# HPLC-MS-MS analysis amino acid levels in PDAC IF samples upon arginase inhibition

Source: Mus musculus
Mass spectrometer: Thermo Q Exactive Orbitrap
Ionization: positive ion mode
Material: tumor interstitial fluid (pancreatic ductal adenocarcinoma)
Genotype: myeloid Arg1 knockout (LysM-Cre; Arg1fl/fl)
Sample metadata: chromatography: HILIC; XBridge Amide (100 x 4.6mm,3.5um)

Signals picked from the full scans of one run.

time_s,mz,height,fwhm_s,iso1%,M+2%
507,90.025,9.4e4,6,-,-
509,367.149,7.2e5,10,15,-
509,190.130,5.2e5,16,-,-
509,192.014,4.6e5,9,-,-
509,416.196,3.3e5,7,-,-
509,301.101,2.3e5,6,-,-
509,207.988,1.8e5,6,-,-
509,80.049,1.5e5,33,-,-
509,60.081,1.5e5,14,-,-
509,406.102,1.4e5,11,-,-
509,172.097,1.4e5,11,-,-
510,132.093,8.3e5,7,-,-
510,162.137,7.1e5,10,-,-
510,132.057,6.1e5,6,-,-
510,264.143,5.0e5,10,-,-
510,152.022,4.7e5,10,-,-
510,91.052,3.3e5,14,-,-
510,176.041,2.8e5,9,-,-
510,432.170,2.4e5,6,-,-
510,255.064,2.3e5,11,-,-
510,290.134,9.7e4,6,-,-
512,90.052,6.0e5,9,-,-
512,162.129,3.0e5,16,-,-
512,162.168,2.6e5,14,-,-
512,72.055,2.6e5,7,-,-
512,132.786,1.7e5,9,-,-
513,131.371,4.9e5,6,-,-
513,162.090,4.9e5,16,-,-
513,87.078,2.1e5,9,-,-
513,231.170,2.0e5,10,-,-
513,251.070,2.0e5,9,-,-
513,221.018,1.8e5,7,-,-
513,90.045,1.2e5,9,-,-
515,346.046,5.9e5,11,-,-
515,132.787,4.7e5,10,-,-
515,427.134,3.6e5,8,-,-
515,90.058,3.5e5,11,-,-
515,439.160,3.3e5,8,-,-
515,90.060,1.3e5,8,-,-
516,330.072,6.6e5,11,-,-
516,124.072,4.8e5,11,-,-
516,78.067,4.8e5,11,-,-
516,131.372,4.1e5,8,-,-
516,258.158,3.7e5,6,-,-
516,262.128,3.2e5,11,-,-
516,90.059,1.9e5,13,-,-
516,384.149,1.7e5,13,-,-
516,217.129,1.6e5,11,-,-
517,107.065,5.7e5,14,-,-
517,257.970,2.9e5,13,-,-
517,258.219,2.6e5,11,-,-
517,60.081,2.2e5,7,-,-
517,173.092,2.1e5,21,-,-
517,190.143,1.6e5,13,-,-
517,75.057,1.1e5,27,-,-
517,199.180,8.7e4,7,-,-
519,148.048,3.3e5,11,-,-
519,98.983,2.3e5,13,-,-
519,241.048,1.4e5,14,-,-
519,207.998,1.4e5,10,-,-
519,192.024,1.3e5,11,-,-
520,148.068,8.6e5,11,-,-
520,198.123,6.1e5,14,-,-
520,148.070,3.6e5,7,-,-
520,284.106,2.6e5,14,-,-
520,256.193,2.4e5,8,-,-
520,166.026,2.1e5,9,-,-
520,191.102,2.0e5,13,-,-
520,89.055,1.9e5,7,-,-
520,119.058,1.9e5,16,-,-
520,64.777,1.6e5,11,-,-
520,110.060,1.1e5,47,-,-
522,256.187,7.4e5,17,-,-
522,131.034,6.2e5,10,-,-
522,130.044,3.9e5,7,-,-
522,125.071,3.2e5,34,-,-
522,71.072,2.2e5,11,-,-
522,126.055,2.0e5,73,-,-
522,189.087,2.0e5,8,-,-
523,147.069,6.7e5,14,-,-
523,258.062,6.1e5,14,-,-
523,258.252,3.9e5,14,-,-
523,258.223,2.8e5,11,-,-
523,357.212,2.7e5,13,-,-
523,148.904,2.4e5,7,-,-
523,160.097,1.3e5,11,-,-
523,172.060,1.0e5,7,-,-
523,134.027,8.4e4,17,-,-
525,117.066,5.5e5,14,-,-
525,153.071,5.3e5,11,-,-
525,146.092,5.2e5,16,-,-
525,336.087,4.9e5,8,-,-
525,189.123,4.3e5,10,-,-
525,362.083,3.5e5,9,-,-
525,101.034,2.5e5,14,-,-
525,127.087,1.7e5,23,-,-
525,108.057,1.6e5,11,-,-
525,71.071,1.3e5,14,-,-
525,67.042,1.1e5,21,-,-
525,201.112,9.5e4,16,-,-
526,79.043,8.6e5,13,-,-
526,129.066,7.1e5,13,-,-
526,128.071,6.6e5,47,-,-
526,261.144,6.5e5,8,-,-
526,148.040,4.1e5,8,-,-
526,115.069,3.5e5,21,-,-
526,258.160,3.1e5,6,-,-
526,147.055,3.1e5,7,-,-
526,176.128,2.4e5,11,-,-
526,369.212,1.8e5,6,-,-
526,146.248,1.8e5,11,-,-
527,87.044,9.3e5,13,-,-
527,86.060,9.1e5,11,-,-
527,205.129,4.8e5,10,-,-
527,131.047,3.1e5,13,-,-
527,60.081,2.8e5,17,-,-
527,117.102,1.7e5,17,-,-
527,224.125,1.4e5,9,-,-
527,106.086,1.3e5,16,-,-
527,228.196,7.6e4,11,-,-
529,144.065,6.9e5,11,-,-
529,222.144,6.9e5,9,-,-
529,218.067,6.2e5,11,-,-
529,293.145,3.3e5,9,-,-
529,213.123,2.7e5,23,-,-
529,453.100,1.8e5,9,-,-
529,217.060,1.6e5,14,-,-
529,175.071,1.4e5,7,-,-
529,157.060,1.2e5,10,-,-
529,199.180,1.0e5,34,-,-
529,96.044,8.8e4,20,-,-
529,98.060,6.4e4,19,-,-
530,152.141,7.3e5,11,-,-
530,156.072,5.4e5,6,-,-
530,72.081,5.0e5,24,-,-
530,146.111,4.0e5,10,-,-
530,84.064,3.1e5,49,-,-
530,191.040,1.5e5,10,-,-
530,190.118,1.4e5,10,-,-
530,178.008,8.3e4,6,-,-
530,175.108,8.0e4,7,-,-
530,123.091,6.5e4,10,-,-
532,260.053,7.7e5,11,-,-
532,88.039,7.4e5,13,-,-
532,151.138,7.2e5,7,-,-
532,216.054,3.5e5,9,-,-
532,98.058,3.0e5,10,-,-
532,147.114,1.9e5,14,-,-
532,151.154,1.8e5,7,-,-
532,193.982,1.6e5,13,-,-
532,171.112,1.3e5,10,-,-
532,76.079,1.3e5,7,-,-
532,74.078,1.3e5,7,-,-
532,111.044,6.9e4,22,-,-
532,76.053,6.4e4,7,-,-
532,204.087,6.3e4,6,-,-
533,151.150,7.4e5,11,-,-
533,229.118,5.0e5,13,-,-
533,116.034,5.0e5,16,-,-
533,276.191,3.8e5,10,-,-
533,151.149,3.5e5,13,-,-
533,174.149,3.5e5,13,-,-
533,370.051,3.2e5,13,-,-
533,327.188,3.1e5,6,-,-
533,124.087,3.0e5,44,-,-
533,74.024,2.4e5,11,-,-
533,469.073,2.2e5,11,-,-
533,350.074,2.0e5,11,-,-
533,98.984,2.0e5,13,-,-
533,391.158,1.9e5,7,-,-
533,132.095,1.4e5,9,-,-
533,199.056,1.2e5,10,-,-
533,142.086,1.2e5,27,-,-
533,195.002,1.1e5,11,-,-
533,92.046,1.1e5,8,-,-
533,380.143,1.0e5,7,-,-
533,111.055,1.0e5,17,-,-
533,145.097,1.0e5,26,-,-
533,160.116,9.3e4,21,-,-
533,243.099,8.2e4,9,-,-
533,214.252,7.3e4,9,-,-
533,141.065,6.7e4,10,-,-
535,168.076,6.3e5,11,-,-
535,157.074,4.8e5,10,-,-
535,181.109,2.1e5,13,-,-
535,336.188,1.7e5,6,-,-
535,113.071,1.4e5,19,-,-
535,167.092,1.2e5,11,-,-
535,129.054,8.8e4,22,-,-
536,177.088,7.9e5,13,-,-
536,361.231,6.9e5,9,-,-
536,121.087,4.2e5,11,-,-
536,198.085,3.5e5,6,-,-
536,207.014,2.8e5,14,-,-
536,163.109,1.8e5,14,-,-
536,187.069,1.7e5,11,-,-
536,99.055,1.4e5,14,-,-
536,134.058,1.1e5,7,-,-
536,272.017,1.1e5,9,-,-
536,109.054,7.2e4,7,-,-
537,205.082,7.3e5,11,-,-
537,163.090,6.0e5,11,-,-
537,220.072,5.1e5,9,-,-
537,134.129,5.1e5,7,-,-
537,161.130,5.0e5,10,-,-
537,115.069,4.8e5,16,-,-
537,257.932,4.4e5,9,-,-
537,87.055,3.1e5,10,-,-
537,138.114,3.1e5,10,-,-
537,239.172,3.0e5,9,-,-
537,115.086,3.0e5,33,-,-
537,356.215,2.6e5,9,-,-
537,205.119,2.2e5,9,-,-
537,240.156,1.7e5,7,-,-
537,276.000,1.6e5,10,-,-
537,178.058,1.6e5,11,-,-
537,100.076,1.5e5,17,-,-
537,231.145,1.4e5,8,-,-
537,278.862,1.4e5,6,-,-
537,268.104,1.4e5,37,-,-
537,274.959,1.3e5,6,-,-
537,134.111,1.3e5,10,-,-
537,63.048,1.2e5,7,-,-
537,232.958,1.2e5,7,-,-
537,127.123,1.2e5,17,-,-
537,118.068,9.2e4,9,-,-
537,156.113,8.7e4,22,-,-
537,190.047,8.3e4,7,-,-
537,169.097,7.8e4,13,-,-
537,170.129,7.7e4,10,-,-
537,171.016,7.2e4,6,-,-
539,146.165,4.8e5,9,-,-
539,223.273,3.2e5,9,-,-
539,191.066,2.6e5,10,-,-
539,186.160,2.2e5,29,-,-
539,437.143,2.1e5,6,-,-
539,157.097,2.0e5,36,-,-
539,293.972,1.2e5,9,-,-
539,141.138,1.2e5,9,-,-
539,129.138,1.1e5,9,-,-
539,235.273,1.1e5,7,-,-
539,243.037,1.1e5,7,-,-
539,139.086,1.1e5,33,-,-
539,205.042,1.0e5,6,-,-
539,84.081,1.0e5,19,-,-
539,196.030,9.7e4,7,-,-
539,211.954,9.2e4,13,-,-
539,109.076,9.1e4,19,-,-
539,195.123,8.9e4,20,-,-
539,143.081,8.2e4,16,-,-
539,350.014,7.9e4,9,-,-
540,291.974,8.7e5,9,-,-
540,241.057,8.6e5,7,-,-
540,324.058,5.3e5,12,-,-
540,209.956,5.2e5,16,-,-
540,126.102,3.0e5,31,-,-
540,96.927,2.9e5,6,-,-
540,165.987,2.4e5,7,-,-
540,170.032,2.2e5,7,-,-
540,475.099,2.0e5,6,-,-
540,192.998,1.7e5,9,-,-
540,342.069,1.4e5,13,-,-
540,169.995,1.1e5,6,-,-
540,365.104,8.5e4,7,-,-
540,216.014,7.3e4,10,-,-
542,184.073,9.7e5,6,-,-
542,252.014,9.6e5,10,-,-
542,360.149,9.3e5,13,14,-
542,231.988,8.2e5,13,-,-
542,246.917,8.1e5,13,-,-
542,240.999,7.2e5,13,-,-
542,200.068,7.0e5,6,-,-
542,139.015,6.7e5,6,-,-
542,325.042,6.5e5,13,12,-
542,74.078,6.1e5,17,-,-
542,183.959,4.2e5,12,-,-
542,362.014,2.7e5,12,-,-
542,256.028,2.4e5,9,-,-
542,250.930,2.1e5,10,-,-
542,223.972,2.0e5,16,-,-
542,156.042,1.8e5,6,-,-
542,187.966,1.6e5,12,-,-
542,339.034,1.5e5,6,-,-
542,219.917,1.5e5,9,-,-
542,294.987,1.5e5,6,-,-
542,242.997,1.4e5,10,-,-
542,231.026,1.3e5,14,-,-
542,112.050,1.3e5,10,-,-
542,204.086,1.1e5,12,-,-
542,389.951,1.0e5,10,-,-
542,254.012,9.9e4,10,-,-
542,258.028,9.4e4,7,-,-
542,290.964,8.0e4,6,-,-
542,201.015,7.2e4,16,-,-
542,146.980,5.3e4,14,-,-
543,355.008,9.5e5,10,-,-
543,394.042,6.5e5,9,-,-
543,62.060,6.0e5,36,-,-
543,298.063,5.3e5,9,-,-
543,297.069,5.2e5,12,-,-
543,212.043,4.6e5,10,-,-
543,357.006,2.2e5,7,-,-
543,249.999,2.1e5,13,-,-
543,306.949,2.0e5,10,-,-
543,282.050,1.8e5,4,-,-
543,399.970,1.6e5,12,-,-
543,315.067,1.5e5,13,-,-
543,338.976,1.3e5,12,-,-
543,481.034,1.2e5,7,-,-
543,320.964,1.1e5,12,-,-
543,233.987,1.0e5,14,-,-
545,452.984,4.5e5,10,-,-
545,391.065,4.2e5,12,-,-
545,279.938,3.9e5,13,-,-
545,489.114,3.9e5,12,-,-
545,423.981,3.4e5,16,-,-
545,419.034,3.3e5,13,-,-
545,284.872,3.2e5,13,-,-
545,152.022,3.0e5,20,-,-
545,349.054,2.8e5,16,-,-
545,283.945,2.4e5,12,-,-
545,372.071,1.9e5,10,-,-
545,492.019,1.9e5,7,-,-
545,349.991,1.7e5,7,-,-
545,329.965,1.5e5,11,-,-
545,247.912,1.5e5,14,-,-
545,138.931,1.4e5,17,-,-
545,381.922,1.2e5,10,-,-
545,454.983,1.2e5,7,-,-
545,396.040,1.1e5,7,-,-
545,455.011,9.2e4,7,-,-
545,261.928,9.1e4,12,-,-
545,224.116,8.9e4,20,-,-
545,246.004,8.4e4,9,-,-
545,418.941,7.1e4,10,-,-
546,369.000,8.9e5,12,15,-
546,406.956,5.7e5,11,-,-
546,400.954,5.1e5,14,-,-
546,286.888,3.9e5,16,-,-
546,212.851,3.1e5,14,-,-
546,429.021,2.3e5,13,-,-
546,77.926,2.2e5,11,-,-
546,377.915,2.1e5,13,-,-
546,387.009,2.0e5,14,-,-
546,278.925,1.8e5,13,-,-
546,269.944,1.4e5,9,-,-
546,384.865,1.2e5,11,-,-
546,475.891,9.9e4,10,-,-
546,379.913,9.7e4,6,-,-
546,382.849,9.5e4,10,-,-
546,461.937,9.5e4,14,-,-
546,195.977,9.3e4,17,-,-
546,444.868,9.3e4,9,-,-
546,288.886,9.2e4,10,-,-
546,392.966,9.1e4,13,-,-
547,314.883,6.7e5,11,-,-
547,138.919,4.3e5,16,-,-
547,438.910,2.7e5,11,-,-
547,362.998,2.6e5,14,-,-
547,249.928,2.0e5,17,-,-
547,316.881,1.6e5,10,-,-
547,153.949,1.5e5,16,-,-
547,346.891,1.4e5,13,-,-
547,298.993,1.3e5,10,-,-
547,353.023,1.0e5,7,-,-
547,169.974,8.9e4,14,-,-
547,185.092,5.6e4,9,-,-
549,96.928,4.9e5,14,-,-
549,136.922,3.7e5,16,-,-
549,444.911,2.5e5,10,-,-
549,136.196,2.1e5,17,-,-
549,75.057,1.7e5,29,-,-
549,180.871,1.6e5,9,-,-
549,274.852,1.5e5,11,-,-
549,347.905,1.5e5,11,-,-
549,167.965,1.3e5,19,-,-
549,234.876,1.3e5,13,-,-
549,466.977,1.2e5,10,-,-
549,402.952,9.8e4,9,-,-
549,340.018,8.4e4,14,-,-
549,179.982,8.2e4,16,-,-
549,238.971,8.0e4,10,-,-
549,250.808,7.5e4,6,-,-
549,322.874,6.6e4,7,-,-
550,165.966,9.0e5,17,-,-
550,174.886,8.3e5,10,-,-
550,334.873,6.7e5,13,-,-
550,344.893,5.7e5,14,-,-
550,264.927,5.3e5,14,-,-
550,210.872,3.7e5,14,-,-
550,310.819,3.6e5,10,-,-
550,374.826,3.3e5,13,-,-
550,442.870,2.7e5,11,-,-
550,408.795,2.7e5,10,-,-
550,412.860,2.7e5,11,-,-
550,136.950,2.5e5,10,-,-
550,210.940,2.4e5,19,-,-
550,191.982,2.4e5,17,-,-
550,336.871,2.4e5,11,-,-
550,193.998,2.3e5,14,-,-
